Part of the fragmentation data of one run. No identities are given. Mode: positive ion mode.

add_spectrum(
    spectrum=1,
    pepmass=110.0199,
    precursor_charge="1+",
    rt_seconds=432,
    peaks=[(62.042,0.072),(68.982,0.090),(82.065,0.473),(86.993,0.253),(87.004,1.000),(96.009,0.201),(100.024,0.373),(105.003,0.777)]
)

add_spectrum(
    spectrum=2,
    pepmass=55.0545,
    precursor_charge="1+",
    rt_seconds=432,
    peaks=[(51.023,0.021),(53.003,0.166),(53.039,0.383),(55.054,1.000)]
)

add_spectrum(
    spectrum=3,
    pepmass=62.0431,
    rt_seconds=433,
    peaks=[(59.521,0.069),(62.043,1.000),(62.046,0.125)]
)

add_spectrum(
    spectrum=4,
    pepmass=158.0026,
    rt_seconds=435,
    peaks=[(55.934,0.026),(64.917,0.026),(70.942,0.030),(74.937,0.027),(77.002,0.031),(78.997,0.035),(97.008,0.243),(106.992,0.284),(111.968,0.175),(112.076,0.040),(112.112,0.031),(116.070,0.035),(122.126,0.029),(125.002,1.000),(129.979,0.068),(131.955,0.029),(134.973,0.029),(141.094,0.031),(149.086,0.034),(158.001,0.045)]
)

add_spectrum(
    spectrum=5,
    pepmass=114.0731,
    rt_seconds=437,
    peaks=[(72.081,0.021),(72.937,1.000),(73.047,0.036),(90.948,0.679),(91.057,0.132),(108.958,0.168)]
)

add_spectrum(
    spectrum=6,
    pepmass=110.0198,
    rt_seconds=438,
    peaks=[(82.065,0.566),(86.993,0.372),(87.004,0.856),(93.057,0.178),(96.009,0.180),(100.024,0.386),(104.997,0.184),(105.003,1.000)]
)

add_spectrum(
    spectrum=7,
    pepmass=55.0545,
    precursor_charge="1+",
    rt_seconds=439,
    peaks=[(51.023,0.010),(53.002,0.157),(53.039,0.363),(55.054,1.000)]
)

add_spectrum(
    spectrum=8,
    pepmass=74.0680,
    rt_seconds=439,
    peaks=[(55.935,0.039),(56.050,0.179),(56.058,1.000),(57.034,0.107),(59.521,0.093),(68.527,0.086),(74.068,0.195)]
)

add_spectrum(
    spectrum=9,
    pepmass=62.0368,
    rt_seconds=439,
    peaks=[(59.521,0.170),(62.037,1.000)]
)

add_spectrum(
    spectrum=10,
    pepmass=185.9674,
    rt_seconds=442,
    peaks=[(70.065,0.277),(85.028,0.619),(98.060,0.525),(99.063,0.615),(106.065,0.424),(113.963,0.553),(114.055,0.841),(126.055,1.000),(131.974,0.338),(132.044,0.293),(140.070,0.619),(140.142,0.352),(144.066,0.451),(145.068,0.481),(157.989,0.380),(168.063,0.318),(176.001,0.387)]
)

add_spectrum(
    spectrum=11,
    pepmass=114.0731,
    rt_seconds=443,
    peaks=[(72.937,1.000),(73.047,0.044),(90.947,0.659),(91.057,0.210),(108.958,0.185)]
)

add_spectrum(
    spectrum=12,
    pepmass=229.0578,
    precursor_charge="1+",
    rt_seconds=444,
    peaks=[(64.923,0.022),(72.081,0.027),(79.959,0.022),(84.080,0.085),(144.961,0.072),(162.050,0.078),(167.090,0.026),(170.021,0.527),(173.071,0.672),(180.061,0.040),(185.071,0.187),(188.029,0.052),(201.066,0.150),(204.082,0.023),(206.040,0.178),(211.049,0.037),(212.083,0.030),(216.072,0.025),(229.058,1.000)]
)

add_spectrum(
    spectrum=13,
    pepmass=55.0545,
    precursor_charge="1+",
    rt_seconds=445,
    peaks=[(51.023,0.019),(53.002,0.167),(53.039,0.376),(55.054,1.000)]
)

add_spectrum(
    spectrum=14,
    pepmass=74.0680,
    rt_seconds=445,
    peaks=[(54.042,0.038),(55.934,0.040),(56.050,0.175),(56.058,1.000),(57.034,0.055),(59.521,0.063),(68.879,0.034),(68.970,0.037),(71.029,0.057),(74.068,0.239)]
)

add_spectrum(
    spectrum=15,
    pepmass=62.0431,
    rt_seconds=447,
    peaks=[(54.664,0.039),(59.521,0.120),(62.043,1.000)]
)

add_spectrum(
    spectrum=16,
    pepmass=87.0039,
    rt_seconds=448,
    peaks=[(59.050,0.030),(69.033,0.026),(69.070,0.267),(69.992,1.000),(71.940,0.029),(72.044,0.044),(72.937,0.203),(74.998,0.039),(87.004,0.108)]
)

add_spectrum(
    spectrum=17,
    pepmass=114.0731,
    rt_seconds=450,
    peaks=[(68.049,0.046),(72.081,0.023),(72.937,1.000),(73.047,0.037),(90.948,0.679),(91.057,0.164),(108.958,0.168)]
)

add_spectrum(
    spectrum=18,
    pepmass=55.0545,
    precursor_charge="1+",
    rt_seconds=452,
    peaks=[(51.023,0.017),(52.337,0.010),(53.002,0.151),(53.039,0.339),(55.055,1.000)]
)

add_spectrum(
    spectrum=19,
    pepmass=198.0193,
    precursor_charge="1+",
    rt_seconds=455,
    peaks=[(137.987,1.000),(180.009,0.146),(198.019,0.443)]
)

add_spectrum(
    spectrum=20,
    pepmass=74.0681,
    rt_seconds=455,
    peaks=[(54.042,0.038),(55.935,0.042),(56.050,0.213),(56.058,1.000),(57.034,0.095),(59.521,0.100),(69.525,0.050),(71.029,0.065),(74.068,0.236)]
)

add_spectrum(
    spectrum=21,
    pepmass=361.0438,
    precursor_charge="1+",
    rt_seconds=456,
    peaks=[(209.137,0.032),(216.143,0.038),(238.048,0.057),(239.056,0.178),(240.063,0.105),(251.965,0.035),(275.032,0.211),(280.044,0.047),(281.056,0.040),(282.061,0.144),(283.068,0.084),(301.010,0.038),(303.103,0.040),(309.048,0.060),(316.022,0.777),(325.068,0.057),(326.075,0.461),(329.144,0.042),(361.044,1.000)]
)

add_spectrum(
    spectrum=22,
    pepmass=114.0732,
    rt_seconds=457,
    peaks=[(68.049,0.022),(72.081,0.021),(72.937,1.000),(73.047,0.044),(90.948,0.691),(91.057,0.171),(108.958,0.181)]
)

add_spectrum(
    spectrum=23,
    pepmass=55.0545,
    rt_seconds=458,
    peaks=[(51.023,0.016),(53.002,0.174),(53.039,0.363),(55.055,1.000)]
)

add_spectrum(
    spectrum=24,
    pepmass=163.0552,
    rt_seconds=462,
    peaks=[(80.945,0.029),(116.966,0.098),(121.034,1.000),(121.957,0.027),(139.982,0.356),(163.056,0.869)]
)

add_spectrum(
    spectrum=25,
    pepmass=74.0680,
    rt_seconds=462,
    peaks=[(50.941,0.032),(54.042,0.050),(56.050,0.189),(56.058,1.000),(57.034,0.057),(57.045,0.039),(59.521,0.108),(68.526,0.077),(69.027,0.047),(71.029,0.109),(71.529,0.054),(74.068,0.294)]
)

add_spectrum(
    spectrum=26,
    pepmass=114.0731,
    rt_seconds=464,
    peaks=[(72.081,0.020),(72.937,1.000),(73.047,0.050),(90.948,0.642),(91.057,0.187),(108.958,0.166)]
)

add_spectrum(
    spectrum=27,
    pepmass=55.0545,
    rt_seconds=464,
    peaks=[(50.015,0.009),(51.023,0.017),(53.003,0.157),(53.039,0.372),(55.054,1.000)]
)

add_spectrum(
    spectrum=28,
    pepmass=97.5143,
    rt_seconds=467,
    peaks=[(55.935,0.202),(56.942,0.342),(56.965,1.000),(70.065,0.101),(72.937,0.436),(90.948,0.227)]
)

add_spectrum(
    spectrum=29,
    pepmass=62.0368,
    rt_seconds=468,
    peaks=[(59.521,0.172),(62.037,1.000)]
)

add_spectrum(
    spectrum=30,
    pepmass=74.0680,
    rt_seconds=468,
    peaks=[(55.935,0.039),(56.050,0.146),(56.058,1.000),(57.034,0.066),(57.045,0.032),(59.521,0.091),(68.526,0.120),(71.029,0.065),(74.068,0.185)]
)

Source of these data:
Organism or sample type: Homo sapiens
Preparation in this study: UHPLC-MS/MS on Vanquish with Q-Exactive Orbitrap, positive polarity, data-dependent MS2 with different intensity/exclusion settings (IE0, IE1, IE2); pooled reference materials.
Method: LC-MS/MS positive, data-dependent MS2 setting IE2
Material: plasma
Data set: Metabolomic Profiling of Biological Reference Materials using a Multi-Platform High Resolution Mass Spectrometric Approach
